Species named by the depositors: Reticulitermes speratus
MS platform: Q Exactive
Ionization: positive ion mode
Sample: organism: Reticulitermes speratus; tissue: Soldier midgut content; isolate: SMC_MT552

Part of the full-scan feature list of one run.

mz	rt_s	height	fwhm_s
583.3768	1865	3.4e4	7
939.4684	1865	3.1e4	12
244.1907	1865	2.3e4	66
522.1503	1867	6.0e4	9
718.5387	1869	1.0e5	44
482.4207	1869	5.9e4	9
764.5450	1869	3.0e4	8
726.5287	1871	5.0e4	10
318.1533	1871	3.0e4	49
297.0823	1871	2.3e4	36
723.5421	1873	9.9e4	14
739.5148	1873	4.8e4	15
710.4739	1873	4.4e4	10
982.4502	1873	3.7e4	14
744.2622	1873	3.7e4	16
938.4657	1873	3.6e4	16
921.4880	1875	1.2e5	12
905.5138	1875	1.0e5	12
719.5704	1875	9.3e4	16
914.4676	1875	4.7e4	10
349.9971	1875	4.5e4	14
691.5751	1875	4.0e4	10
917.4701	1875	3.6e4	14
387.9523	1875	2.6e4	55
696.5421	1877	6.6e4	8
736.5342	1877	3.1e4	8
512.3310	1877	2.7e4	91
305.2424	1877	2.4e4	50
766.5231	1879	8.6e4	12
856.5689	1879	4.8e4	22
794.5101	1879	3.9e4	25
778.5367	1881	6.8e4	18
784.4904	1881	2.2e4	32
676.4916	1882	8.1e4	16
409.3829	1882	3.7e4	13
431.2382	1882	2.4e4	63
490.4621	1882	2.2e4	10
677.5232	1887	1.2e5	12
534.4525	1888	2.9e4	12
306.8942	1888	2.4e4	40
828.5521	1890	6.9e4	18
738.5060	1890	2.6e4	12
373.9629	1890	2.4e4	118
810.5292	1892	1.0e5	28
925.2723	1892	9.7e4	10
924.2717	1892	9.4e4	10
683.5107	1892	6.4e4	24
769.4999	1892	5.0e4	14
844.5266	1892	4.1e4	10
515.1794	1892	3.1e4	73
426.4310	1892	3.0e4	8
303.2167	1892	2.5e4	54
740.5205	1892	2.5e4	26
350.8924	1892	2.3e4	32
726.5292	1894	1.2e5	12
731.4841	1894	3.8e4	10
832.5101	1894	3.2e4	30
689.4950	1894	3.0e4	12
699.4833	1894	2.6e4	32
747.4582	1894	2.5e4	10
513.8424	1894	2.3e4	97
537.4879	1894	2.3e4	8
659.5131	1897	2.8e4	32
314.9433	1897	2.3e4	14
811.5320	1899	5.0e4	28
871.5313	1899	2.5e4	14
323.9315	1899	2.3e4	30
304.3038	1899	2.2e4	66
786.5299	1900	1.1e5	34
866.5757	1900	8.3e4	16
768.5547	1900	3.7e4	51
887.5041	1900	2.6e4	14
395.0714	1900	2.5e4	14
808.5122	1900	2.5e4	16
332.9598	1900	2.3e4	30
379.0974	1900	2.3e4	24
489.3978	1900	2.1e4	44
665.4991	1903	9.4e4	18
716.5670	1903	4.5e4	10
822.5869	1903	2.6e4	26
676.4918	1905	5.4e4	16
873.5451	1905	4.9e4	43
681.4733	1905	4.5e4	14
866.5222	1905	4.3e4	20
941.5435	1905	3.5e4	10
386.2537	1905	2.3e4	59
410.7621	1907	2.5e4	10
238.9072	1907	2.2e4	30
814.5214	1909	8.3e4	18
472.4363	1909	6.0e4	14
455.4098	1909	4.0e4	14
235.1904	1909	2.4e4	76
714.5078	1910	1.2e5	26
1231.7440	1910	7.4e4	8
830.4954	1910	6.1e4	18
664.4919	1910	3.6e4	26
337.1962	1910	2.7e4	22
559.4353	1912	7.4e4	12
597.3920	1912	6.1e4	10
361.9127	1912	2.9e4	14
666.5029	1912	2.7e4	32
576.4629	1914	1.1e5	10
890.5762	1914	9.6e4	12
746.5620	1914	6.9e4	20
581.4176	1914	5.1e4	10
732.5208	1914	5.0e4	12
761.2213	1914	3.1e4	16
856.5683	1918	5.3e4	18
720.5393	1918	3.3e4	16
335.2216	1918	2.8e4	50
307.2560	1918	2.5e4	18
251.0002	1918	2.5e4	26
613.3781	1920	6.5e4	8
241.2161	1920	3.3e4	27
680.5461	1920	3.0e4	16
236.1727	1920	2.8e4	6
871.5308	1923	9.3e4	8
700.2352	1923	9.1e4	8
619.3951	1923	4.1e4	8
327.9043	1923	3.7e4	68
733.5866	1923	3.6e4	23
354.1157	1923	2.6e4	23
270.2791	1923	2.5e4	77
794.5696	1925	5.7e4	16
609.3890	1925	3.3e4	131
245.1747	1925	2.6e4	54
320.2067	1925	2.6e4	72
227.0161	1925	2.4e4	38
291.2317	1925	2.2e4	28
676.5369	1926	7.2e4	14
339.1314	1926	5.0e4	62
796.5848	1926	4.9e4	12
786.5004	1926	3.6e4	26
689.4954	1926	3.3e4	14
328.0112	1926	3.2e4	49
716.5243	1926	3.1e4	12
235.1904	1926	3.0e4	18
222.1125	1926	2.9e4	42
304.1760	1926	2.8e4	126
293.8840	1926	2.8e4	27
513.8427	1926	2.7e4	23
251.1852	1926	2.6e4	53
254.0311	1926	2.5e4	49
702.5081	1929	1.2e5	14
281.0485	1929	1.1e5	10
503.1070	1929	9.9e4	10
854.5753	1929	6.2e4	10
251.1492	1929	6.2e4	21
740.4639	1929	4.3e4	22
251.1277	1929	4.2e4	78
832.2410	1929	3.9e4	31
446.2912	1929	3.8e4	88
282.2790	1929	3.6e4	31
345.0183	1929	3.4e4	12
249.1848	1929	3.3e4	22
249.2059	1929	3.0e4	20
716.5643	1931	8.0e4	14
925.5197	1931	6.9e4	16
285.9689	1931	6.0e4	31
822.5865	1931	5.5e4	12
494.2500	1931	5.1e4	132
482.4055	1931	4.2e4	52
306.2635	1931	3.7e4	31
246.1700	1931	2.1e4	16
379.0977	1933	2.7e4	45
664.4915	1935	6.6e4	8
379.3934	1935	4.3e4	10
323.9572	1935	2.9e4	24
294.8672	1935	2.8e4	50
280.9345	1935	2.2e4	14
333.9741	1937	3.3e4	18
784.4877	1939	9.9e4	14
800.4606	1939	8.9e4	10
586.4384	1939	7.0e4	12
691.5386	1939	6.8e4	16
824.4759	1939	5.8e4	10
464.4230	1939	4.7e4	85
394.3528	1939	2.5e4	43
476.3066	1939	2.4e4	18
765.5262	1941	9.6e4	10
386.2541	1941	3.1e4	31
687.2023	1941	3.1e4	59
852.4751	1941	3.1e4	12
770.5127	1943	1.3e5	16
830.4947	1943	7.7e4	16
368.3886	1943	6.3e4	12
864.5970	1943	4.3e4	14
395.2770	1943	3.0e4	16
697.5263	1943	3.0e4	18
737.5572	1943	2.6e4	16
277.9098	1943	2.2e4	22
510.4885	1945	9.6e4	10
847.5702	1945	3.5e4	8
252.8822	1945	3.2e4	172
307.2562	1945	2.4e4	61
814.5218	1947	1.1e5	18
548.4448	1947	3.6e4	12
702.5077	1949	1.2e5	12
875.5026	1949	4.0e4	10
565.3627	1949	3.0e4	29
